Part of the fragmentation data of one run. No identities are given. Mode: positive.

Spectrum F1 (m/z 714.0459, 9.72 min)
{115.1110, 150}|{117.0892, 74}|{173.1527, 463}|{174.1549, 63}|{175.1315, 81}|{231.1949, 328}|{232.1979, 54}|{233.1742, 120}|{269.7192, 203}|{270.2191, 88}|
{272.1957, 51}|{289.2374, 68}|{291.2150, 53}|{298.7377, 210}|{327.7609, 116}|{347.2799, 57}|{356.7795, 118}|{357.2822, 62}|{385.8007, 58}|{386.3033, 54}|
{414.8245, 51}|{714.0397, 999}

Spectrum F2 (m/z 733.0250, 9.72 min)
{115.1104, 124}|{117.0894, 70}|{173.1508, 99}|{231.1945, 52}|{233.1753, 29}|{347.2753, 30}|{349.2513, 26}|{637.4019, 26}|{724.5104, 27}|{724.8721, 26}|
{725.4985, 48}|{728.0076, 36}|{728.0621, 26}|{728.5209, 47}|{729.0134, 316}|{729.5108, 130}|{730.0159, 88}|{730.5181, 38}|{730.5497, 35}|{733.0184, 999}

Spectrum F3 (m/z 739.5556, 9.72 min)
{115.1099, 44}|{117.0906, 34}|{173.1527, 100}|{231.1953, 38}|{233.1718, 31}|{347.2750, 28}|{714.0377, 48}|{728.0486, 31}|{728.5475, 20}|{729.0566, 25}|
{735.4935, 75}|{735.5569, 21}|{735.9979, 119}|{736.4923, 131}|{736.5679, 903}|{736.9997, 77}|{737.0701, 999}|{737.4948, 24}|{737.5701, 516}|{739.5456, 436}

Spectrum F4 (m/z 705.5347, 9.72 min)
{115.0711, 207}|{115.1100, 311}|{116.1138, 137}|{117.0911, 808}|{173.1535, 999}|{175.1337, 294}|{204.1552, 104}|{231.1942, 410}|{289.2355, 211}|{349.2573, 112}|
{365.1387, 485}|{366.1379, 191}|{408.2908, 108}|{464.3442, 108}|{465.3459, 253}|{478.0158, 112}|{657.4935, 129}|{702.0184, 129}|{702.1840, 112}|{702.8415, 158}|
{703.5249, 108}|{703.8193, 249}

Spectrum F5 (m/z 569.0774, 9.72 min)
{115.1114, 143}|{117.0894, 232}|{173.1526, 249}|{214.1542, 237}|{231.1963, 206}|{233.1724, 235}|{243.1757, 167}|{272.1973, 211}|{301.2163, 176}|{487.3220, 152}|
{560.0941, 148}|{561.0764, 526}|{561.4131, 500}|{561.7476, 366}|{562.0753, 239}|{562.7280, 335}|{563.0635, 417}|{563.7252, 199}|{566.7526, 767}|{567.0875, 999}|
{567.4216, 511}|{569.0762, 643}

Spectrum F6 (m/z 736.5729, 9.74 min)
{115.1103, 48}|{117.0908, 38}|{173.1515, 81}|{175.1308, 14}|{231.1895, 17}|{234.1772, 12}|{271.1323, 12}|{289.2345, 23}|{309.2120, 14}|{405.3049, 11}|
{445.2553, 13}|{522.4064, 11}|{714.0408, 12}|{724.5038, 14}|{726.0197, 12}|{728.5496, 16}|{733.0137, 193}|{733.5170, 242}|{734.0176, 193}|{734.5193, 97}|
{735.0185, 44}|{736.5678, 999}

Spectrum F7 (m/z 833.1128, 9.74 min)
{115.1106, 328}|{117.0897, 467}|{145.1206, 74}|{173.1522, 999}|{174.1552, 103}|{175.1312, 302}|{231.1940, 383}|{233.1725, 322}|{269.7179, 262}|{272.1917, 77}|
{289.2370, 185}|{291.2161, 98}|{298.7392, 121}|{327.7619, 160}|{347.2793, 115}|{349.2525, 87}|{405.3146, 74}|{414.8183, 77}|{830.1207, 716}|{830.6246, 731}|
{831.1253, 621}|{833.1033, 271}

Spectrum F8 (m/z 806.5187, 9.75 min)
{115.1117, 164}|{173.1525, 99}|{175.1327, 67}|{289.2267, 88}|{722.5543, 168}|{723.0482, 101}|{723.5595, 107}|{725.0295, 341}|{725.5250, 456}|{726.0312, 206}|
{726.5297, 84}|{727.0474, 65}|{727.5075, 999}|{728.0069, 833}|{728.3987, 97}|{728.5061, 156}|{729.0125, 101}|{802.0995, 101}|{802.5767, 69}|{803.9796, 84}|
{804.0739, 99}|{804.5758, 118}

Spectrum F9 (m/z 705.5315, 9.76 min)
{115.1126, 234}|{117.0903, 622}|{157.1252, 176}|{173.1520, 999}|{175.1315, 267}|{231.1935, 563}|{232.1900, 117}|{233.1705, 296}|{289.2397, 194}|{290.2329, 121}|
{347.2745, 117}|{349.2600, 212}|{365.1307, 234}|{366.1383, 139}|{408.3013, 91}|{465.3495, 161}|{539.4180, 91}|{561.4030, 95}|{702.5104, 113}|{703.1826, 99}|
{703.5183, 179}|{703.5878, 102}

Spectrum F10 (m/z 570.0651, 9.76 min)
{173.1536, 194}|{185.1328, 147}|{231.1942, 168}|{243.1774, 170}|{272.1990, 215}|{298.7322, 139}|{301.7148, 134}|{561.0725, 387}|{561.4150, 379}|{561.7451, 273}|
{562.0806, 130}|{562.7296, 240}|{563.0659, 259}|{563.3997, 228}|{563.7368, 153}|{566.7499, 546}|{567.0847, 327}|{567.4210, 459}|{567.7597, 132}|{568.0974, 155}|
{568.4039, 999}|{570.0586, 575}

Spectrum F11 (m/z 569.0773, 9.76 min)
{115.1104, 161}|{117.0910, 164}|{173.1540, 382}|{175.1311, 192}|{214.1538, 453}|{231.1944, 243}|{233.1714, 157}|{243.1723, 208}|{272.1986, 175}|{301.2208, 170}|
{342.2517, 157}|{561.0811, 477}|{561.4149, 497}|{561.7477, 192}|{562.7300, 221}|{563.0643, 164}|{563.3833, 338}|{563.7352, 148}|{566.7540, 751}|{567.0883, 999}|
{567.4243, 568}|{569.0714, 669}

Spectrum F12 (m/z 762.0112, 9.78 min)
{117.0885, 63}|{136.0030, 55}|{191.1787, 53}|{208.9181, 50}|{219.2148, 63}|{269.2387, 55}|{289.0959, 55}|{333.9445, 50}|{436.0711, 63}|{583.8594, 53}|
{684.2569, 55}|{714.5674, 53}|{727.3365, 53}|{727.5084, 999}|{728.0097, 605}|{728.5115, 407}|{729.0023, 66}|{729.5197, 53}|{730.0146, 53}|{758.5643, 85}|
{760.2255, 82}|{762.0024, 164}

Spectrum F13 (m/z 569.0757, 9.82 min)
{115.1106, 213}|{117.0896, 111}|{173.1532, 381}|{185.1333, 130}|{214.1539, 232}|{231.1933, 130}|{243.1745, 306}|{272.1963, 232}|{289.2350, 126}|{301.2163, 164}|
{330.2359, 183}|{559.7598, 115}|{561.0776, 504}|{561.4138, 575}|{561.7410, 334}|{562.0782, 143}|{562.7303, 148}|{563.0643, 170}|{566.7505, 559}|{567.0868, 999}|
{567.4226, 631}|{569.0755, 355}

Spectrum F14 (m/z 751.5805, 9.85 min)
{112.1233, 71}|{115.1096, 119}|{117.0910, 68}|{173.1511, 132}|{174.1526, 129}|{219.0971, 87}|{226.9491, 158}|{231.1930, 71}|{233.1660, 93}|{259.9114, 74}|
{272.2013, 71}|{337.1044, 71}|{367.1350, 74}|{485.3464, 71}|{601.4254, 84}|{649.4859, 71}|{672.9973, 81}|{733.0421, 74}|{744.5850, 71}|{745.5347, 74}|
{746.9577, 81}|{751.5712, 999}

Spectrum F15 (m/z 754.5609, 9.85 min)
{173.1523, 105}|{203.1621, 84}|{204.1580, 87}|{211.2061, 76}|{214.1548, 76}|{226.9519, 131}|{233.1757, 182}|{238.9135, 80}|{291.2164, 76}|{301.2141, 94}|
{337.1165, 80}|{362.7710, 98}|{415.3163, 98}|{428.2802, 80}|{743.0586, 127}|{747.0447, 84}|{751.0529, 98}|{751.5709, 712}|{752.0736, 999}|{752.4924, 145}|
{752.5754, 327}|{752.8214, 76}

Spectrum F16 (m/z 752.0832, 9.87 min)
{115.1113, 69}|{117.0875, 119}|{123.9390, 61}|{174.1553, 64}|{175.1347, 58}|{218.0948, 56}|{231.1990, 66}|{279.2297, 58}|{281.9339, 58}|{298.7383, 64}|
{307.7466, 61}|{327.7824, 74}|{335.2066, 56}|{337.0968, 76}|{626.9901, 56}|{705.8519, 61}|{743.0768, 71}|{743.5631, 81}|{748.5734, 64}|{749.0787, 64}|
{750.5568, 79}|{752.0753, 999}

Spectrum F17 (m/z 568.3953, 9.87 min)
{115.1110, 318}|{117.0903, 407}|{173.1516, 293}|{214.1530, 318}|{233.1730, 479}|{243.1746, 428}|{269.7204, 224}|{272.1973, 526}|{298.7361, 243}|{301.2178, 407}|
{359.2571, 293}|{429.2785, 236}|{559.7612, 211}|{561.0768, 797}|{561.4121, 662}|{561.7458, 252}|{562.0824, 306}|{562.4122, 252}|{562.7234, 378}|{563.0600, 277}|
{565.4375, 306}|{566.7557, 999}

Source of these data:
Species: Homo sapiens
Acquired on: maXis
Preparation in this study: Skin swab extracts analysed by LC-MS/MS on a Bruker maXis qTOF; reference samples (standards, microbial cultures) run in the same way.
Material: skin swab
Project: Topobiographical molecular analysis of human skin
